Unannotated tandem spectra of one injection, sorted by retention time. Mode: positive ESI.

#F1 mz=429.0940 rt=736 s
ABUNDANT (above 30% of base peak):
324.3394, 389.2985
LESS ABUNDANT (10-30%):
147.1194, 331.2006, 100.1148, 389.1711, 393.2571, 128.9536, 239.1135, 260.1036, 219.1028, 333.1581, 389.2831, 411.3345

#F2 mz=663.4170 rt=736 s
ABUNDANT (above 30% of base peak):
523.4744
LOW ABUNDANCE (below 10%):
117.0983, 448.2257, 585.0959, 496.3307, 219.0730, 607.1655, 248.8284, 605.1644, 547.0716, 634.9423, 515.5056, 485.2184, 112.1092

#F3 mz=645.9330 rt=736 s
ABUNDANT (above 30% of base peak):
474.8411, 175.1341, 474.3347, 179.1150, 371.2568
LESS ABUNDANT (10-30%):
554.8854, 59.0582, 251.1575, 198.1205, 485.9826, 525.3412, 157.1189, 114.0545, 301.0456

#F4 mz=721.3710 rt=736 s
ABUNDANT (above 30% of base peak):
721.3788
LOW ABUNDANCE (below 10%):
703.5339, 609.0618, 580.7147, 476.9464, 611.8173, 315.2620, 663.3928, 229.1275, 302.0801, 443.1486, 645.8907, 452.1746, 586.3594

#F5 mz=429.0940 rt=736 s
ABUNDANT (above 30% of base peak):
345.2282, 64.9796, 369.2631, 341.0377, 189.0768, 257.1078, 321.2031, 385.2970, 251.1401, 369.2340, 175.1457, 270.1079, 346.0575, 387.2327

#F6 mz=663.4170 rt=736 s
ABUNDANT (above 30% of base peak):
523.4760
LOW ABUNDANCE (below 10%):
185.1377, 634.9429, 623.4090, 418.4380, 587.0659, 619.0657, 381.1357, 147.0956, 434.2794, 579.2738

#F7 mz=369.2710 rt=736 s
ABUNDANT (above 30% of base peak):
263.1400, 151.0811, 267.1566, 204.0794, 323.1835, 295.1470, 217.2055, 329.1805, 122.0994, 178.1658, 170.1171, 173.0996, 352.2166, 148.9941

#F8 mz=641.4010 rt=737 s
ABUNDANT (above 30% of base peak):
252.1091, 452.9883, 612.4207, 548.8262, 123.1165, 534.4380, 269.9209, 409.9276, 545.2894, 217.0858, 293.2561, 480.2932, 337.0220, 437.2058

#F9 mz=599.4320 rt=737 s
ABUNDANT (above 30% of base peak):
155.1212, 117.0880, 438.2775, 329.2104, 508.3470, 89.0652, 518.5071, 382.8991, 300.1736, 559.1383, 353.3416, 115.0787, 257.1540, 211.1440

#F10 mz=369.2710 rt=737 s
ABUNDANT (above 30% of base peak):
323.1844, 352.3618, 85.0689, 369.2755, 183.1005, 221.1631, 162.0768, 133.0911, 328.9724, 93.0665, 210.1453, 328.1870, 221.1084, 227.0181

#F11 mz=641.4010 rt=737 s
ABUNDANT (above 30% of base peak):
641.3988
LESS ABUNDANT (10-30%):
158.1052, 552.4673, 399.1963, 546.8631, 180.0435
LOW ABUNDANCE (below 10%):
335.1448, 434.8077, 371.1497, 601.1071, 481.4072, 201.0118, 451.3072, 583.4777

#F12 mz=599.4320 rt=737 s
ABUNDANT (above 30% of base peak):
175.1359, 233.1774, 363.1850, 177.1205, 433.2703, 491.0323, 496.2569, 372.9302, 397.1988, 413.2891, 249.1832, 564.4392, 235.1745, 216.1632

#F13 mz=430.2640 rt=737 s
ABUNDANT (above 30% of base peak):
390.2781, 217.0764, 254.2270, 157.1054, 389.2800, 306.9827, 307.2201, 149.0285, 349.0179, 144.9938, 206.9476, 204.1040, 217.1014, 240.1290

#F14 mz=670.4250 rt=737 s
ABUNDANT (above 30% of base peak):
642.9631, 606.3933, 99.0829, 210.1112, 580.2713, 524.2342, 140.0744, 233.1699, 300.1801, 572.4862, 359.1757, 517.3686, 607.3841, 635.4009

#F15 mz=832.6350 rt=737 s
ABUNDANT (above 30% of base peak):
832.6474, 815.6088
LESS ABUNDANT (10-30%):
356.0760, 133.0842, 357.3376, 816.6104
LOW ABUNDANCE (below 10%):
355.0645, 355.0822, 177.1087, 265.1798, 313.3138, 727.5541, 225.2641, 177.1198

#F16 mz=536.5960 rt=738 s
ABUNDANT (above 30% of base peak):
385.8977, 522.3099, 197.0787, 298.3489, 341.2627, 496.3031, 145.0625, 495.1776, 491.2527, 139.1120, 224.1691, 71.0894, 161.1149, 393.1289

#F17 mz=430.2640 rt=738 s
ABUNDANT (above 30% of base peak):
147.1187, 389.2879, 385.2437, 150.1477, 349.3394, 120.0835, 207.0884, 311.2387, 213.1683, 230.0289, 342.0930, 390.3784, 137.1357, 187.0294

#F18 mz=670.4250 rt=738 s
ABUNDANT (above 30% of base peak):
670.4335
LOW ABUNDANCE (below 10%):
579.9993, 164.1084, 251.9664, 490.8043, 112.1170, 388.3688, 658.8972, 97.0991, 106.9517, 100.0713, 439.3736, 648.9116, 219.1129

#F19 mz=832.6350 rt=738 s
ABUNDANT (above 30% of base peak):
832.6420, 815.6170
LESS ABUNDANT (10-30%):
89.0650, 357.3361, 177.1100, 816.6137, 133.0838, 416.0435, 355.0653, 648.0468
LOW ABUNDANCE (below 10%):
472.2508, 281.0521, 91.0809, 313.3098

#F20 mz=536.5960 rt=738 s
ABUNDANT (above 30% of base peak):
393.2645, 345.2478, 454.2622, 455.2541, 495.3694, 229.1938, 381.1946, 330.7045, 370.7743, 357.2021, 451.2025, 474.3696, 497.2968, 256.1721

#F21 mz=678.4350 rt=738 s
ABUNDANT (above 30% of base peak):
629.0107, 650.0998, 556.5458, 601.6956, 605.8180, 227.1262, 346.9041, 435.3221, 503.8225, 656.9493, 59.0476, 540.8403, 598.5076, 149.0173

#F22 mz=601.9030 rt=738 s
ABUNDANT (above 30% of base peak):
415.6904, 491.2716, 475.3206, 117.0928, 175.1352, 399.1535, 435.2521, 273.1804
LESS ABUNDANT (10-30%):
176.1398, 444.2856, 511.2133, 193.1337, 487.3152, 97.0644

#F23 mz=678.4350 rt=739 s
ABUNDANT (above 30% of base peak):
660.4710, 621.3348, 273.1860, 428.1386, 637.3203, 642.6633, 627.3126, 664.0847, 618.5640, 230.1499, 277.1771, 519.3336, 263.2117, 433.7553

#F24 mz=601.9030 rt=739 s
ABUNDANT (above 30% of base peak):
117.0907, 449.0228, 175.1322, 297.2058, 389.2584, 554.9985, 215.1631, 311.1906, 445.3206, 307.1947, 369.2964, 374.1320, 256.1667, 310.1616

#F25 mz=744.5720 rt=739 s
ABUNDANT (above 30% of base peak):
133.0876, 177.1120, 89.0602, 313.3199, 727.5776, 309.1903, 727.5449, 728.5424
LESS ABUNDANT (10-30%):
221.1395, 503.3073, 221.1554, 269.2890, 428.1302, 135.1073

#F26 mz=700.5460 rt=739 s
ABUNDANT (above 30% of base peak):
133.0862, 313.3223, 177.1148, 313.3108, 684.5223, 133.0924, 683.5325, 700.5547, 117.0905, 89.0607, 684.5494, 314.3228, 459.2730, 683.3397

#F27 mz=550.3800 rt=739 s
ABUNDANT (above 30% of base peak):
413.3041, 439.3549, 324.1837, 87.0807, 444.3117, 197.0871, 446.2696, 509.3177, 78.9598, 271.1606, 352.2127, 493.2997, 393.7608, 121.1026

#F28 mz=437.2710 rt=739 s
ABUNDANT (above 30% of base peak):
397.2094, 397.1931
LESS ABUNDANT (10-30%):
397.2631, 437.2764, 285.0397, 397.2353, 169.0889, 155.9920, 119.0866, 266.0924, 361.2991, 172.9930, 271.1322, 397.1429

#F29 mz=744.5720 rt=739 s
ABUNDANT (above 30% of base peak):
744.5820, 727.5664, 133.0808, 133.0938, 89.0605
LESS ABUNDANT (10-30%):
177.1177, 620.4286, 357.3299, 728.5477, 357.3535, 175.1013, 313.3097, 111.1248, 221.1461

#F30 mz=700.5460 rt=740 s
ABUNDANT (above 30% of base peak):
177.1151, 133.0873, 89.0584, 221.1409, 683.5362
LESS ABUNDANT (10-30%):
459.2849, 313.3276, 679.4437, 161.1223, 357.3434, 309.1960, 682.4692, 353.2314, 567.3732

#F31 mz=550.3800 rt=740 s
ABUNDANT (above 30% of base peak):
453.2035, 396.7466, 535.3131, 253.0479, 461.2976, 137.0305, 135.1113, 459.3047, 510.3287, 101.0977, 207.1469, 468.9706, 118.0927, 405.2659

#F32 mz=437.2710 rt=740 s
ABUNDANT (above 30% of base peak):
397.2020
LESS ABUNDANT (10-30%):
159.0043
LOW ABUNDANCE (below 10%):
397.2546, 270.1651, 338.3164, 299.0620, 404.1743, 191.1095, 149.1293, 177.0276, 328.3353, 359.2359, 194.8633, 355.1243

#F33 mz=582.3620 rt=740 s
ABUNDANT (above 30% of base peak):
340.2864, 198.9990, 193.1345, 104.0793, 548.6137, 388.3388, 546.3870, 400.2595, 431.7640, 441.1598, 461.5466, 292.0992, 328.2113, 239.0643

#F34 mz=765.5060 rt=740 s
ABUNDANT (above 30% of base peak):
765.5125
LESS ABUNDANT (10-30%):
589.4335, 598.3688, 725.0009, 527.4418, 541.2454, 388.2467
LOW ABUNDANCE (below 10%):
749.9571, 597.3459, 538.5273, 497.9166, 534.3666, 581.9151, 631.3579

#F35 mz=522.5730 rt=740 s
ABUNDANT (above 30% of base peak):
481.3307, 481.3510, 123.1182
LESS ABUNDANT (10-30%):
482.3447, 342.1577, 483.2892, 109.1035, 277.9969, 313.3250, 320.2230, 187.1042, 333.2024, 397.1945, 401.2332

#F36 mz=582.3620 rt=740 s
ABUNDANT (above 30% of base peak):
224.2047, 434.3114, 394.0041, 162.1466, 417.2507, 242.1612, 535.3635, 541.7162, 223.0610, 563.4181, 319.0496, 541.3204, 141.1245, 221.1783

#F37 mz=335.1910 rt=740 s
ABUNDANT (above 30% of base peak):
96.0832, 239.1467, 318.1960, 170.1594, 194.0822, 294.1840, 317.2047, 135.1174, 329.3676
LESS ABUNDANT (10-30%):
249.0999, 320.2225, 254.9260, 236.1624, 79.0546

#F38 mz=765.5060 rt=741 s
ABUNDANT (above 30% of base peak):
765.5132, 343.0674, 569.4078
LESS ABUNDANT (10-30%):
743.4868, 562.2109, 721.5432, 112.1131, 672.3086, 736.4819, 553.2576, 538.7903, 618.8398, 305.2672, 567.2701

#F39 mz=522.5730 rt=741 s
ABUNDANT (above 30% of base peak):
481.3232, 308.9519, 173.1196
LESS ABUNDANT (10-30%):
107.9789, 483.3721, 469.8257, 482.3426, 244.0837, 211.2013, 310.2626, 505.4321, 392.1951, 454.0797, 398.2105

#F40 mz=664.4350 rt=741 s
ABUNDANT (above 30% of base peak):
523.4694, 523.4921, 524.4844
LESS ABUNDANT (10-30%):
579.7135, 664.4431, 524.4702, 157.1241
LOW ABUNDANCE (below 10%):
607.4002, 278.1646, 410.3091, 619.4132, 285.2509, 217.1844, 494.2805

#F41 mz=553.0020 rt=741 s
ABUNDANT (above 30% of base peak):
222.8839, 242.2974, 493.5099, 325.3042, 507.2426, 218.1506, 494.3179, 386.1858, 166.1220, 238.1108, 534.4196, 355.0708, 142.1203, 285.1178

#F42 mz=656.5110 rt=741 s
ABUNDANT (above 30% of base peak):
133.0847
LESS ABUNDANT (10-30%):
357.3278, 313.3076, 177.1099, 177.1174, 71.0916, 221.1372, 656.5098, 639.4957, 97.1006, 223.2444, 57.0666, 236.1006, 127.1524

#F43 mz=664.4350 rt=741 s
ABUNDANT (above 30% of base peak):
523.4770, 524.4785
LESS ABUNDANT (10-30%):
461.2992, 285.2494
LOW ABUNDANCE (below 10%):
634.9119, 608.3998, 642.9227, 454.2990, 264.1282, 618.4434, 649.2166, 471.3375, 552.3375, 579.6774

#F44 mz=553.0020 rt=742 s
ABUNDANT (above 30% of base peak):
269.8776, 251.0534, 490.1886, 496.1514, 513.3091, 358.9897, 224.2409, 397.3083, 492.3131, 253.1889, 347.6647, 372.0665, 411.3116, 427.2832

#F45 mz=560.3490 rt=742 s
ABUNDANT (above 30% of base peak):
456.3418, 465.7144, 187.0456, 543.2202, 113.1063, 244.0131, 373.2440, 171.0681, 316.1896, 464.3324, 245.1593, 308.2644, 388.2066, 385.2712

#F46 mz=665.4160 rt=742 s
ABUNDANT (above 30% of base peak):
524.4796
LESS ABUNDANT (10-30%):
96.0933, 525.4771, 580.3873, 373.2370
LOW ABUNDANCE (below 10%):
140.0677, 648.1938, 216.9296, 244.1507, 310.1970, 564.3881, 89.0591, 330.1916, 341.1837

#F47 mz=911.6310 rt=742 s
ABUNDANT (above 30% of base peak):
707.4777, 729.0036, 296.1046, 695.3448, 885.4328, 711.2784, 603.5782, 723.9530, 902.9608, 471.2214
LESS ABUNDANT (10-30%):
155.1469, 609.8284, 609.1205, 487.2059

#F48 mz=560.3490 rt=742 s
ABUNDANT (above 30% of base peak):
481.2650, 158.0443, 453.7447, 437.8142, 72.0880, 457.1640, 315.2323, 432.7181, 101.0641, 343.2279, 403.9505, 447.2440, 323.4015, 203.1753

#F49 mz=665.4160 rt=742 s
ABUNDANT (above 30% of base peak):
665.4216
LESS ABUNDANT (10-30%):
524.4711
LOW ABUNDANCE (below 10%):
412.4836, 647.4718, 117.0957, 305.2557, 422.3079, 523.4778, 289.0907, 336.0245, 323.1833, 339.3334, 648.5220, 117.0626

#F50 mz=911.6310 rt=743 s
ABUNDANT (above 30% of base peak):
911.6337
LOW ABUNDANCE (below 10%):
821.2227, 739.4226, 724.5929, 865.9980, 776.4468, 831.0142, 877.5852, 344.1829, 889.8795, 251.1912, 466.3640, 723.8538, 866.6052

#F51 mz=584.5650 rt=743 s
ABUNDANT (above 30% of base peak):
304.2579, 543.4088, 240.1694, 357.7351, 371.2328, 574.3916, 159.1393, 177.1140, 557.3218, 228.1646, 429.1713, 526.3359, 555.2699, 364.2245

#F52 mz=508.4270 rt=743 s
ABUNDANT (above 30% of base peak):
491.3583, 401.0101, 133.0794, 463.3991, 463.4136, 96.0474, 185.1651, 442.1518, 463.1115, 381.1539, 313.3182, 464.3998, 463.2916, 106.9529

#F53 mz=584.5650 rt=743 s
ABUNDANT (above 30% of base peak):
415.2720, 549.4046, 101.0604, 484.2386, 502.3384
LESS ABUNDANT (10-30%):
564.0903, 244.1698, 262.1899, 137.1321, 538.1743, 527.3655, 363.0989, 414.2671, 371.2155

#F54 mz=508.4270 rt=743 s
ABUNDANT (above 30% of base peak):
231.0732, 481.3973, 323.2059, 431.2955, 210.1567, 330.9863, 106.0414, 369.3189, 130.0671, 309.1506, 386.2287, 427.2256, 293.1971, 88.8913

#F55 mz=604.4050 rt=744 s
ABUNDANT (above 30% of base peak):
522.9647, 365.2582, 285.1740, 587.3519, 346.2537, 409.2250, 233.0827, 345.2364, 502.2276, 575.3873, 388.9575, 389.2545, 468.3429, 565.3183

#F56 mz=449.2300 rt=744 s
ABUNDANT (above 30% of base peak):
369.3008
LESS ABUNDANT (10-30%):
369.2823, 370.2988, 370.3131
LOW ABUNDANCE (below 10%):
351.3334, 409.2458, 322.1282, 409.2625, 247.7615

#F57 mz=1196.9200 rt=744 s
ABUNDANT (above 30% of base peak):
175.1310, 233.1756, 349.2571, 117.0894, 640.5001, 764.2200, 872.6500, 1179.8705, 1180.8927
LESS ABUNDANT (10-30%):
100.0758, 585.7499, 817.0666, 918.8752, 176.1387

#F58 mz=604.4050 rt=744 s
ABUNDANT (above 30% of base peak):
604.4095
LESS ABUNDANT (10-30%):
409.4211
LOW ABUNDANCE (below 10%):
587.0534, 307.1980, 438.2453, 320.1847, 450.2893, 560.4740, 575.8687, 462.2911, 379.2330, 412.7267, 288.9211, 521.1268

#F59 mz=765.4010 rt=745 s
ABUNDANT (above 30% of base peak):
765.4045
LOW ABUNDANCE (below 10%):
261.2250, 708.4531, 637.3929, 448.0497, 552.3785, 117.0517, 208.1686, 751.5320, 254.1328, 529.3853, 645.4717, 654.4500, 447.2762

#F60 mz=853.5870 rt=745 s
ABUNDANT (above 30% of base peak):
821.4944, 563.9804, 186.1243, 737.4222, 654.3171, 454.2919, 692.8055
LESS ABUNDANT (10-30%):
191.9822, 519.0748, 847.4820, 102.0682, 141.1338, 772.9551, 424.2458

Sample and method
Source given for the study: cover crops
Preparation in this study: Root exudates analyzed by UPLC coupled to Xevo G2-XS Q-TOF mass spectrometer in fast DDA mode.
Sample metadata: material: root exudate
Dataset: CoverCrop RootExudates LCMS/MS DDA
Keywords: cover crops
